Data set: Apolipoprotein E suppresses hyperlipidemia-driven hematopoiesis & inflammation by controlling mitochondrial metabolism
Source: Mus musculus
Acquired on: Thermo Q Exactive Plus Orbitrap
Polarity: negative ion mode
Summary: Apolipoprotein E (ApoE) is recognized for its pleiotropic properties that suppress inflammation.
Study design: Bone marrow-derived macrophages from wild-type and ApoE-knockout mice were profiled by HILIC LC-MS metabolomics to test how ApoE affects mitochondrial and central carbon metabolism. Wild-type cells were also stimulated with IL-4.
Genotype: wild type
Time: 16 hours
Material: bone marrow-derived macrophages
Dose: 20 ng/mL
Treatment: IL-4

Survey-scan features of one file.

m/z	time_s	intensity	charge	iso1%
470.0887	588	3.7e5	-	-
219.0425	588	3.3e5	-	-
91.0304	588	2.8e5	-	-
614.0762	588	2.5e5	-	-
852.5646	588	2.5e5	-	-
467.9676	588	2.5e5	-	-
552.3809	588	2.3e5	-	-
241.0924	588	1.9e5	-	-
141.0277	589	1.1e6	-	-
704.0887	589	8.2e5	-	-
196.0290	589	6.0e5	-	-
532.0697	589	4.9e5	-	-
199.0704	589	4.9e5	-	-
786.0936	589	3.6e5	-	-
212.0545	589	2.9e5	-	-
459.0780	589	2.0e5	-	-
541.0810	589	1.9e5	-	-
514.0301	589	1.7e5	-	-
221.0673	589	1.4e5	-	-
94.9907	591	2.1e5	-	-
117.0754	591	1.6e5	-	-
229.0808	592	6.3e5	-	-
540.0778	594	1.2e6	-	-
141.3614	594	5.0e5	-	-
568.0118	594	4.2e5	-	-
176.0098	594	4.1e5	-	-
135.0202	594	3.5e5	-	-
156.0014	594	2.4e5	-	-
404.9992	596	2.6e5	-	-
111.0201	596	1.9e5	-	-
263.0129	596	1.8e5	-	-
259.0913	597	9.4e5	-	-
692.0777	597	7.7e5	-	-
774.0825	597	4.2e5	-	-
165.0407	597	4.1e5	-	-
195.0514	597	3.1e5	-	-
266.0786	597	2.7e5	-	-
71.0140	597	1.3e5	-	-
610.0730	599	1.2e6	-	-
140.2411	599	5.9e5	-	-
813.0212	599	4.6e5	-	-
785.5251	599	3.4e5	-	-
826.5249	599	2.4e5	-	-
732.0206	599	2.3e5	-	-
718.0508	599	1.8e5	-	-
460.9587	599	1.4e5	-	-
112.9226	599	1.1e5	-	-
141.8008	601	6.9e5	-	-
805.0346	601	2.8e5	-	-
386.9420	601	1.4e5	-	-
238.9942	602	1.1e6	-	-
140.2389	602	7.0e5	-	-
551.0765	602	3.8e5	-	-
92.0256	602	1.9e5	-	-
280.0530	602	1.7e5	-	-
159.0667	604	6.9e5	-	-
305.1695	604	4.0e5	-	-
386.9932	604	3.9e5	-	-
223.1112	604	3.9e5	-	-
181.0486	604	3.2e5	-	-
141.0531	604	3.0e5	-	-
322.9954	604	2.6e5	-	-
158.9108	604	2.2e5	-	-
786.0253	604	2.2e5	-	-
469.4099	604	2.0e5	-	-
88.5639	604	1.5e5	-	-
70.4513	604	9.9e4	-	-
222.6717	605	5.4e5	-	-
744.0190	605	4.8e5	-	-
143.0235	605	4.5e5	-	-
140.6702	605	4.4e5	-	-
404.0046	605	4.3e5	-	-
222.8977	605	3.8e5	-	-
304.9949	605	3.1e5	-	-
651.0132	605	2.5e5	-	-
304.4740	605	2.4e5	-	-
775.0008	605	1.9e5	-	-
226.0280	605	1.9e5	-	-
633.0929	605	1.9e5	-	-
386.2411	605	1.7e5	-	-
198.0499	607	3.6e5	-	-
569.0083	607	3.4e5	-	-
322.0010	607	3.1e5	-	-
116.0467	607	2.2e5	-	-
304.9903	607	2.1e5	-	-
131.0351	609	6.8e5	-	-
220.0830	609	3.0e5	-	-
129.0561	609	2.5e5	-	-
85.0299	609	1.7e5	-	-
308.0991	610	1.0e6	-	-
141.0294	610	8.6e5	-	-
390.1028	610	4.6e5	-	-
223.1443	610	4.5e5	-	-
472.1054	610	2.6e5	-	-
141.0557	610	1.9e5	-	-
127.9966	612	8.7e5	-	-
129.0197	612	4.8e5	-	-
445.1875	612	3.0e5	-	-
232.9792	612	2.1e5	-	-
90.0280	612	1.9e5	-	-
657.0004	612	1.4e5	-	-
487.0036	614	2.5e5	-	-
246.0420	614	2.2e5	-	-
768.0279	614	1.9e5	-	-
386.7463	615	2.4e5	-	-
221.0309	615	2.0e5	-	-
745.0211	615	1.8e5	-	-
119.9731	615	1.4e5	-	-
566.0451	617	1.1e6	1	23
364.0692	617	3.2e5	-	-
141.7880	617	2.5e5	-	-
386.8175	617	2.4e5	-	-
401.1311	617	2.3e5	-	-
442.1577	617	1.8e5	-	-
158.9099	617	1.7e5	-	-
141.1425	617	1.4e5	-	-
238.0311	619	1.3e6	-	-
580.0612	619	1.0e6	-	-
662.0650	619	9.3e5	1	19
648.0499	619	8.6e5	-	-
744.0694	619	5.4e5	-	-
282.0655	619	4.5e5	-	-
222.9288	619	3.9e5	-	-
304.8275	619	3.8e5	-	-
812.0584	619	2.8e5	-	-
826.0732	619	2.0e5	-	-
256.2368	619	1.7e5	-	-
209.9997	619	1.6e5	-	-
121.0141	619	1.6e5	-	-
387.0062	620	6.6e5	-	-
730.0539	620	6.0e5	-	-
467.9688	620	1.6e5	-	-
82.0035	622	5.0e5	-	-
167.0330	622	4.1e5	-	-
195.0516	622	2.9e5	-	-
511.0176	622	1.2e5	-	-
145.0511	623	5.9e5	-	-
140.2390	623	3.8e5	-	-
249.0359	623	2.7e5	-	-
197.0071	623	2.5e5	-	-
71.0140	623	1.6e5	-	-
395.1169	625	4.9e5	-	-
449.0306	625	2.8e5	-	-
61.6773	625	1.1e5	-	-
883.0969	627	5.9e5	-	-
146.0591	627	3.9e5	-	-
840.0742	627	3.4e5	-	-
413.0540	627	3.1e5	-	-
184.0593	627	2.9e5	-	-
205.0179	627	2.8e5	-	-
115.0038	627	1.7e5	-	-
203.0207	628	8.7e5	-	-
477.1200	628	5.8e5	-	-
109.0408	628	5.5e5	-	-
140.9929	628	4.2e5	-	-
641.1292	628	4.1e5	-	-
285.0239	628	3.6e5	-	-
559.1242	628	3.6e5	-	-
723.1329	628	3.5e5	-	-
489.0489	628	2.9e5	-	-
367.0277	628	2.7e5	-	-
140.9812	628	2.7e5	-	-
156.0014	628	2.2e5	-	-
407.0460	628	2.1e5	-	-
562.1280	630	1.2e6	1	20
140.2399	630	8.0e5	-	-
644.1319	630	7.3e5	1	20
726.1373	630	5.2e5	-	-
331.0505	630	4.1e5	-	-
808.1417	630	3.5e5	-	-
249.0473	630	3.4e5	-	-
758.0700	630	3.3e5	-	-
228.0625	630	3.2e5	-	-
495.0555	630	2.6e5	-	-
140.9883	630	2.6e5	-	-
145.2438	630	2.1e5	-	-
571.0529	630	1.9e5	-	-
125.0357	630	1.7e5	-	-
242.0802	632	6.6e5	-	-
304.8281	632	3.2e5	-	-
272.0863	632	2.8e5	-	-
157.1235	632	2.1e5	-	-
400.0720	632	1.7e5	-	-
141.0388	633	6.8e5	-	-
222.6715	633	5.5e5	-	-
304.4657	633	5.2e5	-	-
195.0515	633	5.0e5	-	-
82.0034	633	4.6e5	-	-
744.5192	633	2.8e5	-	-
467.9684	633	2.0e5	-	-
140.6107	633	1.5e5	-	-
469.4134	633	1.2e5	-	-
236.0655	635	1.2e6	-	-
223.3669	635	7.4e5	-	-
305.5784	635	6.9e5	-	-
387.8196	635	4.7e5	-	-
317.0235	635	3.2e5	-	-
134.0477	635	2.6e5	-	-
470.0879	635	2.4e5	-	-
304.4746	635	1.8e5	-	-
563.0351	635	1.8e5	-	-
552.3803	635	1.5e5	-	-
131.0351	636	1.3e6	-	-
549.0168	636	1.2e6	-	-
631.0230	636	9.2e5	1	44
73.0297	636	8.9e5	-	-
714.0336	636	6.4e5	-	-
514.0514	636	5.5e5	1	21
795.0326	636	4.9e5	1	79
235.0200	636	3.8e5	-	-
103.0037	636	3.7e5	-	-
213.0386	636	3.3e5	-	-
673.0318	636	3.1e5	-	-
288.9921	636	2.8e5	-	-
158.9891	636	2.8e5	-	-
399.0270	636	2.4e5	-	-
222.6769	636	2.0e5	-	-
350.0452	638	9.8e5	-	-
268.0416	638	8.9e5	-	-
432.0484	638	8.6e5	-	-
713.0278	638	7.6e5	-	-
755.0393	638	5.5e5	-	-
139.0015	638	5.4e5	-	-
222.8945	638	4.2e5	-	-
318.0690	638	4.0e5	-	-
68.0143	638	2.0e5	-	-
180.0418	638	1.6e5	-	-
596.0554	640	6.4e5	-	-
678.0627	640	4.5e5	-	-
703.0177	640	4.3e5	-	-
131.0465	640	3.1e5	-	-
386.7441	640	3.1e5	-	-
785.5238	640	2.9e5	-	-
305.0859	640	2.7e5	-	-
213.0496	640	2.4e5	-	-
232.9792	640	2.3e5	-	-
662.0149	640	2.3e5	-	-
760.0674	640	2.1e5	-	-
305.1660	641	3.3e5	-	-
764.0322	641	2.1e5	-	-
468.6531	641	1.4e5	-	-
305.0089	643	1.0e6	-	-
839.0546	643	4.1e5	-	-
674.5442	643	3.7e5	-	-
141.8024	643	2.4e5	-	-
881.0588	643	2.4e5	-	-
222.8968	645	4.4e5	-	-
304.8244	645	4.2e5	-	-
270.0656	645	3.7e5	-	-
266.0786	645	2.0e5	-	-
70.4514	645	1.4e5	-	-
786.0241	646	3.2e5	-	-
574.9954	646	2.7e5	-	-
223.0588	646	2.5e5	-	-
221.0309	646	1.8e5	-	-
352.0691	646	1.6e5	-	-
365.9831	646	1.6e5	-	-
691.1917	646	1.5e5	-	-
223.0055	648	5.4e5	-	-
82.0035	648	5.2e5	-	-
305.0000	648	4.9e5	-	-
99.0063	648	3.1e5	-	-
739.0037	648	3.0e5	-	-
604.0158	648	2.6e5	-	-
121.0317	648	2.2e5	-	-
846.0379	648	2.1e5	-	-
134.0477	648	1.8e5	-	-
223.0317	649	1.3e6	-	-
140.6740	649	4.7e5	-	-
706.0720	649	4.1e5	-	-
788.0767	649	3.0e5	-	-
527.9919	649	2.5e5	-	-
692.0022	649	1.4e5	-	-
62.1870	649	1.1e5	-	-
460.0585	651	1.1e6	1	16
61.2274	651	1.1e6	-	-
674.0426	651	8.6e5	-	-
542.0611	651	8.1e5	-	-
624.0674	651	7.5e5	-	-
222.6721	651	5.9e5	-	-
386.2311	651	4.0e5	-	-
147.0299	651	3.5e5	-	-
468.9853	651	3.1e5	-	-
809.0285	651	3.0e5	-	-
692.9974	651	2.8e5	-	-
826.5249	651	2.8e5	-	-
850.0323	651	2.7e5	-	-
387.2340	651	2.6e5	-	-
821.0084	651	2.3e5	-	-
141.7875	651	2.0e5	-	-
304.9598	651	1.8e5	-	-
88.5639	651	1.7e5	-	-
88.5626	651	1.5e5	-	-
141.1939	653	9.0e5	-	-
141.0325	653	6.6e5	-	-
304.4666	653	6.0e5	-	-
141.3625	653	5.5e5	-	-
785.0226	653	5.0e5	-	-
469.0579	653	4.8e5	-	-
223.1098	653	3.8e5	-	-
305.1698	653	3.5e5	-	-
593.0222	653	3.3e5	-	-
897.5048	653	2.8e5	-	-
744.5202	653	2.7e5	-	-
467.9693	653	2.1e5	-	-
499.0403	653	1.4e5	-	-
469.3071	653	1.3e5	-	-
140.9955	654	1.1e6	-	-
718.0510	654	2.8e5	-	-
141.0486	654	2.3e5	-	-
387.1149	654	1.7e5	-	-
116.0354	654	1.7e5	-	-
838.5535	656	8.8e5	-	-
551.0767	656	4.0e5	-	-
686.0232	656	3.6e5	-	-
305.2202	656	3.5e5	-	-
768.0278	656	3.2e5	-	-
129.0561	656	2.3e5	-	-
305.0522	656	2.3e5	-	-
785.5251	656	1.9e5	-	-
756.5486	658	9.7e5	-	-
304.8827	658	3.5e5	-	-
387.3079	658	2.9e5	-	-
511.0177	658	2.3e5	-	-
469.4090	658	1.8e5	-	-
305.1617	658	1.8e5	-	-
70.4516	658	1.7e5	-	-
827.0257	658	1.7e5	-	-
867.0269	659	3.2e5	-	-
304.9639	659	2.5e5	-	-
389.1187	659	2.2e5	-	-
387.0062	661	7.2e5	-	-
82.0035	661	5.5e5	-	-
307.1152	661	4.1e5	-	-
770.0541	661	3.9e5	-	-
140.9822	661	2.8e5	-	-
410.9883	661	1.9e5	-	-
223.0112	663	9.4e5	-	-
769.5521	664	1.0e6	-	-
140.2397	664	7.4e5	-	-
141.0313	664	4.9e5	-	-
646.5448	664	4.1e5	-	-
523.0513	664	3.7e5	-	-
359.0460	664	3.6e5	-	-
701.0531	664	2.8e5	-	-
204.0048	664	2.7e5	-	-
64.2293	664	1.1e5	-	-
141.7982	666	1.2e6	-	-
140.2425	666	1.1e6	-	-
728.5485	666	8.8e5	2	55
851.5569	666	7.4e5	-	-
687.0623	666	4.8e5	-	-
222.6764	666	4.0e5	-	-
441.0486	666	3.9e5	-	-
769.0674	666	3.8e5	-	-
102.0560	666	3.8e5	-	-
225.9867	666	3.5e5	-	-
688.0500	666	3.4e5	-	-
605.0553	666	3.4e5	-	-
852.0587	666	2.9e5	-	-
307.5130	666	2.7e5	-	-
337.0634	666	2.3e5	-	-
445.1878	666	2.2e5	-	-
180.0382	666	1.8e5	-	-
322.9952	666	1.6e5	-	-
810.5530	667	9.1e5	2	54
687.5474	667	8.7e5	-	-
223.0386	667	3.4e5	-	-
120.0167	667	2.0e5	-	-
141.7922	669	3.5e5	-	-
155.0326	671	3.0e5	-	-
226.0279	671	2.1e5	-	-
386.8263	671	1.6e5	-	-
133.0525	671	1.4e5	-	-
727.0241	672	3.0e5	-	-
799.0531	674	5.0e5	-	-
222.8938	674	4.7e5	-	-
304.8226	674	4.7e5	-	-
674.5439	674	4.0e5	-	-
305.1660	674	3.6e5	-	-
656.9993	674	3.2e5	-	-
387.2306	674	2.4e5	-	-
387.3203	674	2.2e5	-	-
867.5288	674	2.0e5	-	-
87.0091	674	1.9e5	-	-
691.1913	674	1.9e5	-	-
732.0198	674	1.8e5	-	-
850.0324	674	1.7e5	-	-
469.4212	674	1.4e5	-	-
797.5502	676	1.2e6	-	-
387.0473	676	8.0e5	-	-
879.5550	676	7.4e5	-	-
141.8006	676	6.0e5	-	-
345.0163	676	5.7e5	-	-
82.0034	676	5.2e5	-	-
304.8772	676	3.5e5	-	-
386.7397	676	3.5e5	-	-
703.0187	676	3.4e5	-	-
739.0040	676	3.3e5	-	-
305.2293	676	3.0e5	-	-
